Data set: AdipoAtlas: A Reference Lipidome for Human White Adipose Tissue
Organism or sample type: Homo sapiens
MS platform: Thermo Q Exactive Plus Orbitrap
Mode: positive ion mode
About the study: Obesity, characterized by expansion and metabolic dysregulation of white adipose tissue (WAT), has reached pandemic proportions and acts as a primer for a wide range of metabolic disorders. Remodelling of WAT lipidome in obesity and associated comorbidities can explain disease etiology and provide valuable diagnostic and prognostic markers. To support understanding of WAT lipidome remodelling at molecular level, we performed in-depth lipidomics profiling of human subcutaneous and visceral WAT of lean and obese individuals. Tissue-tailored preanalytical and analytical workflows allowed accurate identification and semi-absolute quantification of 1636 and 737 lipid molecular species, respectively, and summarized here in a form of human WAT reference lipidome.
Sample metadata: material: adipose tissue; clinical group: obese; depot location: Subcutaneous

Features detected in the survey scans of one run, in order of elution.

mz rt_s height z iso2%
157.109 730 5.3e5 - -
245.115 730 5.3e5 - -
198.124 730 5.3e5 - -
185.140 730 5.2e5 - -
261.182 730 5.2e5 - -
226.130 730 5.2e5 - -
168.125 730 5.1e5 - -
262.178 730 5.0e5 - -
299.173 730 5.0e5 - -
232.131 730 4.8e5 - -
193.120 730 4.8e5 - -
203.093 730 4.7e5 - -
244.156 730 4.7e5 - -
298.178 730 4.7e5 - -
172.108 730 4.7e5 - -
158.129 730 4.7e5 - -
242.115 730 4.6e5 - -
183.161 730 4.6e5 - -
285.157 730 4.6e5 - -
263.125 730 4.5e5 - -
288.157 730 4.5e5 - -
313.189 730 4.5e5 - -
250.130 730 4.5e5 - -
282.146 730 4.4e5 - -
214.084 731 5.5e5 - -
214.085 733 5.7e5 - -
155.974 733 4.4e5 - -
160.074 735 8.7e5 - -
162.090 735 7.2e5 - -
181.029 735 1.1e6 - -
164.921 736 6.1e5 - -
155.974 739 4.9e5 - -
186.996 740 6.3e5 - -
223.064 742 1.1e6 - -
214.084 742 7.2e5 - -
155.974 742 6.6e5 - -
197.001 742 5.9e5 - -
200.997 744 2.9e6 - -
181.029 744 1.6e6 - -
199.999 744 9.3e5 - -
162.113 744 6.3e5 - -
152.082 744 2.6e6 - -
214.108 744 7.7e5 - -
219.135 745 1.7e6 - -
156.113 745 1.6e6 - -
245.151 745 1.2e6 - -
171.124 745 1.1e6 - -
222.135 745 1.1e6 - -
205.120 745 9.7e5 - -
210.135 745 8.8e5 - -
221.151 745 7.5e5 - -
258.146 745 7.5e5 - -
223.119 745 7.4e5 - -
185.103 745 7.4e5 - -
230.140 745 6.8e5 - -
197.140 745 6.7e5 - -
247.130 745 6.3e5 - -
270.146 745 6.3e5 - -
234.135 745 6.2e5 - -
235.130 745 6.2e5 - -
196.119 745 6.2e5 - -
233.115 745 6.0e5 - -
256.131 745 5.6e5 - -
261.146 745 5.5e5 - -
195.161 745 5.3e5 - -
249.146 745 5.3e5 - -
259.167 745 5.2e5 - -
157.109 745 5.2e5 - -
257.151 745 5.1e5 - -
286.178 745 5.0e5 - -
244.131 745 4.7e5 - -
284.162 745 4.6e5 - -
214.095 746 6.8e5 - -
181.029 748 7.5e5 - -
206.140 750 2.2e6 - -
200.997 750 2.1e6 - -
157.975 750 1.8e6 - -
156.113 750 1.0e6 - -
171.124 750 8.9e5 - -
184.108 750 8.9e5 - -
221.151 750 7.2e5 - -
211.013 750 6.7e5 - -
199.999 750 6.1e5 - -
247.130 750 5.0e5 - -
175.985 750 4.9e5 - -
197.001 750 6.3e5 - -
155.974 750 5.6e5 - -
181.029 754 9.9e5 - -
186.996 754 8.3e5 - -
268.999 754 5.0e5 - -
157.975 755 2.9e6 - -
159.970 755 1.1e6 - -
199.999 755 8.8e5 - -
211.013 755 7.8e5 - -
210.135 755 6.0e5 - -
158.973 755 5.0e5 - -
162.113 755 4.5e5 - -
175.985 755 4.4e5 - -
214.095 757 4.5e5 - -
180.895 758 4.9e5 - -
214.084 761 6.7e5 - -
176.093 764 3.3e6 1 17
194.140 764 3.0e6 1 4
181.109 764 3.0e6 1 -
158.093 764 2.9e6 1 -
206.140 764 2.9e6 1 -
180.125 764 2.8e6 1 16
155.129 764 2.7e6 1 -
152.118 764 2.7e6 1 36
231.135 764 2.5e6 1 8
219.135 764 2.2e6 1 16
216.125 764 2.2e6 1 41
183.124 764 2.0e6 - -
208.119 764 2.0e6 - -
164.093 764 1.9e6 1 -
191.129 764 1.8e6 1 38
218.140 764 1.8e6 1 11
233.151 764 1.7e6 1 -
156.113 764 1.6e6 - -
229.120 764 1.6e6 - -
155.093 764 1.5e6 - -
245.151 764 1.5e6 1 -
183.088 764 1.5e6 - -
206.104 764 1.5e6 - -
168.113 764 1.5e6 - -
166.109 764 1.5e6 - -
194.104 764 1.4e6 - -
181.145 764 1.4e6 - -
169.145 764 1.4e6 - -
197.001 764 1.4e6 - -
195.124 764 1.4e6 - -
208.156 764 1.4e6 - -
243.135 764 1.3e6 1 -
187.098 764 1.3e6 1 -
193.145 764 1.3e6 - -
220.119 764 1.3e6 - -
171.124 764 1.3e6 - -
220.156 764 1.2e6 - -
184.108 764 1.2e6 - -
272.162 764 1.1e6 - -
222.135 764 1.1e6 - -
205.120 764 1.1e6 - -
214.109 764 1.0e6 - -
258.146 764 9.9e5 - -
221.151 764 9.8e5 - -
203.104 764 9.7e5 - -
154.134 764 9.6e5 - -
203.129 764 9.5e5 - -
257.151 764 9.4e5 - -
185.103 764 9.3e5 - -
223.119 764 9.2e5 - -
224.114 764 9.1e5 - -
197.104 764 9.0e5 - -
270.146 764 8.9e5 - -
166.134 764 8.9e5 - -
210.135 764 8.9e5 - -
170.093 764 8.8e5 - -
196.156 764 8.8e5 - -
230.140 764 8.5e5 - -
247.130 764 8.5e5 - -
256.131 764 8.2e5 - -
247.167 764 8.0e5 - -
232.156 764 8.0e5 - -
260.162 764 8.0e5 - -
155.974 764 7.6e5 - -
235.167 764 7.6e5 - -
207.124 764 7.6e5 - -
234.135 764 7.6e5 - -
196.119 764 7.5e5 - -
168.077 764 7.4e5 - -
209.103 764 7.4e5 - -
249.146 764 7.2e5 - -
170.129 764 7.1e5 - -
233.115 764 7.0e5 - -
235.130 764 6.8e5 - -
225.135 764 6.8e5 - -
207.135 764 6.6e5 - -
152.093 764 6.5e5 - -
259.167 764 6.4e5 - -
246.146 764 6.4e5 - -
205.145 764 6.3e5 - -
199.119 764 6.3e5 - -
157.109 764 6.2e5 - -
284.162 764 6.1e5 - -
255.135 764 6.0e5 - -
211.119 764 6.0e5 - -
209.140 764 5.9e5 - -
197.140 764 5.9e5 - -
299.173 764 5.9e5 - -
274.178 764 5.8e5 - -
232.120 764 5.8e5 - -
236.151 764 5.6e5 - -
172.108 764 5.5e5 - -
286.178 764 5.4e5 - -
180.088 764 5.1e5 - -
236.114 764 5.1e5 - -
196.108 764 5.1e5 - -
297.157 764 5.0e5 - -
226.130 764 5.0e5 - -
288.157 764 5.0e5 - -
198.124 764 4.9e5 - -
224.151 764 4.9e5 - -
261.146 764 4.9e5 - -
195.161 764 4.8e5 - -
244.131 764 4.8e5 - -
311.173 764 4.8e5 - -
182.140 764 4.7e5 - -
250.130 764 4.7e5 - -
158.129 764 4.7e5 - -
222.099 764 4.6e5 - -
191.104 764 4.5e5 - -
282.146 764 4.5e5 - -
238.130 764 4.5e5 - -
271.167 764 4.4e5 - -
160.074 768 1.3e6 - -
162.090 768 7.5e5 1 -
214.084 768 6.6e5 - -
214.084 769 6.7e5 - -
214.095 769 7.0e5 - -
160.074 775 8.6e5 - -
211.013 776 5.4e5 - -
186.996 776 5.1e5 - -
200.997 778 1.8e6 - -
159.970 778 6.6e5 - -
199.999 778 5.7e5 - -
175.985 778 4.4e5 - -
160.074 779 1.2e6 - -
158.093 783 3.2e6 - -
206.140 783 2.8e6 - -
155.129 783 2.4e6 1 -
180.125 783 2.3e6 - -
194.140 783 2.3e6 - -
183.124 783 1.7e6 - -
218.140 783 1.7e6 - -
181.145 783 1.5e6 - -
243.135 783 1.3e6 1 -
220.156 783 1.2e6 1 -
169.145 783 1.2e6 - -
222.135 783 1.2e6 - -
184.108 783 1.2e6 - -
195.124 783 1.2e6 - -
208.156 783 1.1e6 - -
203.129 783 1.0e6 - -
193.145 783 1.0e6 - -
230.140 783 9.4e5 - -
258.146 783 9.3e5 - -
154.134 783 9.1e5 - -
201.114 783 9.0e5 1 -
197.103 783 9.0e5 - -
171.124 783 8.9e5 - -
272.162 783 8.8e5 - -
247.167 783 8.1e5 - -
234.135 783 7.7e5 - -
221.151 783 7.6e5 - -
257.151 783 7.6e5 - -
247.130 783 7.6e5 - -
225.135 783 7.4e5 - -
249.146 783 7.3e5 - -
176.118 783 7.3e5 - -
259.167 783 7.2e5 - -
284.162 783 6.9e5 - -
260.162 783 6.7e5 - -
196.119 783 6.7e5 - -
205.145 783 6.6e5 - -
235.167 783 6.6e5 - -
235.130 783 6.4e5 - -
255.135 783 6.4e5 - -
199.119 783 6.0e5 - -
182.129 783 5.5e5 - -
170.129 783 5.5e5 - -
286.178 783 5.3e5 - -
261.146 783 5.3e5 - -
297.157 783 5.2e5 - -
172.108 783 5.1e5 - -
209.140 783 5.0e5 - -
207.135 783 5.0e5 - -
157.109 783 4.9e5 - -
179.112 783 4.8e5 - -
198.124 783 4.8e5 - -
242.140 783 4.6e5 - -
224.151 783 4.6e5 - -
236.114 783 4.6e5 - -
274.178 783 4.6e5 - -
259.130 783 4.4e5 - -
160.074 784 1.2e6 - -
162.090 784 7.1e5 1 -
214.084 785 7.9e5 - -
202.975 785 1.0e6 - -
164.921 785 9.9e5 - -
159.970 785 5.7e5 - -
180.895 785 5.6e5 - -
218.949 785 5.0e5 - -
214.084 788 6.8e5 - -
231.135 789 2.7e6 1 -
219.135 789 2.1e6 - -
208.119 789 2.0e6 - -
233.151 789 1.9e6 - -
168.113 789 1.5e6 - -
245.151 789 1.4e6 1 -
156.113 789 1.4e6 - -
220.119 789 1.4e6 - -
194.104 789 1.2e6 - -
171.124 789 1.2e6 - -
258.146 789 1.1e6 - -
203.104 789 1.1e6 - -
223.119 789 1.1e6 - -
270.146 789 1.0e6 - -
210.135 789 9.8e5 - -
215.104 789 9.0e5 - -
185.103 789 9.0e5 - -
221.151 789 8.8e5 - -
207.124 789 8.6e5 - -
256.131 789 8.5e5 - -
233.115 789 8.4e5 - -
152.093 789 8.1e5 - -
227.104 789 8.1e5 - -
224.114 789 8.0e5 - -
249.146 789 7.5e5 - -
232.156 789 7.1e5 - -
197.140 789 7.1e5 - -
235.130 789 6.7e5 - -
180.088 789 6.6e5 - -
196.156 789 6.6e5 - -
157.109 789 6.3e5 - -
297.157 789 6.2e5 - -
191.112 789 6.1e5 - -
244.131 789 6.0e5 - -
246.146 789 6.0e5 - -
311.173 789 5.5e5 - -
238.130 789 5.2e5 - -
299.173 789 5.1e5 - -
236.151 789 4.9e5 - -
182.140 789 4.9e5 - -
268.131 789 4.7e5 - -
288.157 789 4.5e5 - -
274.141 789 4.4e5 - -
208.108 789 4.4e5 - -
200.997 789 1.9e6 - -
160.074 790 1.3e6 - -
152.082 790 2.6e6 - -
159.067 790 1.2e6 - -
176.082 790 4.9e5 - -
181.029 792 1.1e6 - -
199.999 792 8.2e5 - -
214.084 793 6.9e5 - -
220.156 794 8.5e5 - -
196.156 794 4.6e5 - -
155.129 795 2.0e6 - -
218.140 795 1.4e6 - -
183.124 795 1.3e6 - -
171.124 795 1.0e6 - -
169.145 795 8.9e5 - -
258.146 795 8.0e5 - -
272.162 795 7.5e5 - -
270.146 795 7.5e5 - -
210.135 795 6.5e5 - -
232.156 795 6.4e5 - -
247.167 795 6.1e5 - -
233.115 795 5.8e5 - -
247.130 795 5.7e5 - -
235.130 795 5.5e5 - -
224.114 795 5.4e5 - -
235.167 795 5.3e5 - -
259.167 795 5.1e5 - -
196.119 795 5.1e5 - -
152.093 795 5.1e5 - -
260.162 795 5.0e5 - -
249.146 795 4.9e5 - -
256.131 795 4.8e5 - -
284.162 795 4.8e5 - -
197.140 795 4.7e5 - -
157.109 795 4.7e5 - -
244.131 795 4.6e5 - -
170.129 795 4.6e5 - -
209.140 795 4.4e5 - -
157.975 796 2.5e6 - -
159.970 796 7.7e5 - -
211.013 796 6.3e5 - -
158.013 796 5.2e5 - -
175.985 796 5.0e5 - -
160.074 797 1.6e6 1 -
181.029 797 8.1e5 - -
199.999 797 6.5e5 - -
202.975 797 6.0e5 - -
164.921 797 5.4e5 - -
197.001 799 6.7e5 - -
223.064 801 1.4e6 1 -
170.027 801 7.6e5 - -
160.074 801 1.3e6 - -
215.089 801 9.3e5 - -
162.090 801 9.0e5 - -
167.093 802 2.1e6 - -
200.997 802 1.7e6 - -
199.999 802 5.9e5 - -
152.082 804 2.3e6 - -
178.109 804 3.4e6 - -
167.129 804 2.8e6 - -
169.109 804 2.7e6 - -
179.129 804 1.9e6 - -
206.140 804 1.9e6 - -
